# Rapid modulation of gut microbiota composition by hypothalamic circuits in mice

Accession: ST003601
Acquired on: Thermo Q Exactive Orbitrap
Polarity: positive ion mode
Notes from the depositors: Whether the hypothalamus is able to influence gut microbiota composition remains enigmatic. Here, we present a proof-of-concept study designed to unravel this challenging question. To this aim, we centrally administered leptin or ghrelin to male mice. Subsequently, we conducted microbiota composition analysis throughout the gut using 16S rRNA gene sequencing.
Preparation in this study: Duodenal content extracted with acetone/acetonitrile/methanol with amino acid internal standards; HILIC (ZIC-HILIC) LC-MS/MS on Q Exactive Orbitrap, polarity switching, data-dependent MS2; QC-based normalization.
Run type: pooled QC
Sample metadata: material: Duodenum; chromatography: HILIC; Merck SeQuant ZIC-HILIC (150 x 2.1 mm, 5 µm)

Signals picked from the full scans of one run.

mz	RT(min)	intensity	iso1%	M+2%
184.1080	14.33	2.4e4	-	-
178.9927	14.33	2.0e4	-	-
107.9668	14.43	7.8e5	-	-
82.0481	14.43	7.4e5	-	-
269.1605	14.43	1.8e5	-	-
123.9408	14.43	1.4e5	-	-
340.1976	14.43	1.1e5	-	-
212.1029	14.43	2.4e4	-	-
216.1956	14.43	2.4e4	-	-
287.1170	14.49	2.4e5	-	-
192.9444	14.49	1.5e5	-	-
164.9205	14.49	3.7e4	-	-
79.9898	14.54	6.4e5	-	-
84.0574	14.54	4.1e5	-	-
208.9183	14.54	5.9e4	-	-
241.0016	14.54	5.6e4	-	-
149.0744	14.54	3.5e4	-	-
137.0458	14.59	9.9e5	-	-
104.0706	14.59	8.7e5	-	-
74.0601	14.59	5.3e5	-	-
384.7720	14.59	1.5e5	-	-
142.9385	14.59	6.4e4	-	-
225.1231	14.59	3.8e4	-	-
222.1345	14.59	2.5e4	-	-
291.0325	14.65	2.7e5	-	-
83.0812	14.65	1.5e5	-	-
359.2395	14.65	1.4e5	-	-
474.2667	14.65	7.9e4	-	-
228.0371	14.65	6.3e4	-	-
114.0996	14.65	5.4e4	-	-
385.2555	14.65	5.1e4	-	-
326.0136	14.65	4.5e4	-	-
72.0445	14.65	2.4e4	-	-
126.1277	14.65	2.3e4	-	-
297.1320	14.75	1.7e5	-	-
550.2054	14.75	1.5e5	-	-
185.0708	14.75	1.1e5	-	-
124.9998	14.75	1.0e5	-	-
572.1872	14.75	9.6e4	-	-
98.9838	14.75	4.5e4	-	-
411.1029	14.75	2.4e4	-	-
184.0650	14.81	2.3e5	-	-
269.1604	14.81	1.6e5	-	-
297.5881	14.81	9.5e4	-	-
428.2865	14.81	9.4e4	-	-
184.0066	14.81	7.3e4	-	-
394.0985	14.81	5.4e4	-	-
184.0868	14.81	4.8e4	-	-
166.0264	14.81	4.2e4	-	-
427.1058	14.81	4.1e4	-	-
81.0648	14.81	4.0e4	-	-
389.1209	14.86	5.6e5	10	-
198.1236	14.86	4.1e5	-	-
222.0291	14.86	1.7e5	-	-
264.0136	14.86	4.6e4	-	-
431.6097	14.86	3.2e4	-	-
255.1448	14.91	1.1e6	12	-
322.1870	14.91	6.2e5	14	-
331.2334	14.91	1.5e5	-	-
274.0423	14.91	1.0e5	-	-
356.1923	14.91	9.9e4	-	-
180.1019	14.91	6.4e4	-	-
292.2265	14.91	3.9e4	-	-
80.0326	14.91	3.0e4	-	-
467.0635	14.91	2.4e4	-	-
196.1082	14.91	2.0e4	-	-
374.2394	14.97	1.4e5	-	-
365.2183	14.97	6.6e4	-	-
252.1440	14.97	2.7e4	-	-
155.9739	14.97	2.5e4	-	-
141.1134	15.02	7.9e5	-	-
84.0574	15.02	4.5e5	-	-
258.1098	15.02	2.6e5	-	-
114.0629	15.02	1.8e5	-	-
326.0043	15.02	1.4e5	-	-
487.0877	15.02	9.1e4	-	-
465.1065	15.02	6.1e4	-	-
95.0240	15.02	4.2e4	-	-
95.0634	15.02	4.1e4	-	-
634.3226	15.02	4.0e4	-	-
376.9856	15.02	3.6e4	-	-
159.1240	15.02	3.3e4	-	-
388.3051	15.02	3.2e4	-	-
156.0655	15.02	3.0e4	-	-
154.0722	15.02	3.0e4	-	-
168.0655	15.02	2.8e4	-	-
158.0812	15.02	2.8e4	-	-
174.1238	15.02	2.6e4	-	-
159.0764	15.02	2.5e4	-	-
146.0601	15.02	2.4e4	-	-
262.0504	15.08	8.0e5	-	-
122.0844	15.08	7.8e5	-	-
123.0552	15.08	7.7e5	8	-
74.0601	15.08	6.9e5	-	-
304.0223	15.08	4.9e5	-	-
91.0583	15.08	4.7e5	9	-
252.9768	15.08	3.9e5	-	-
133.0277	15.08	3.6e5	-	-
248.0214	15.08	3.5e5	-	-
137.9831	15.08	2.5e5	-	-
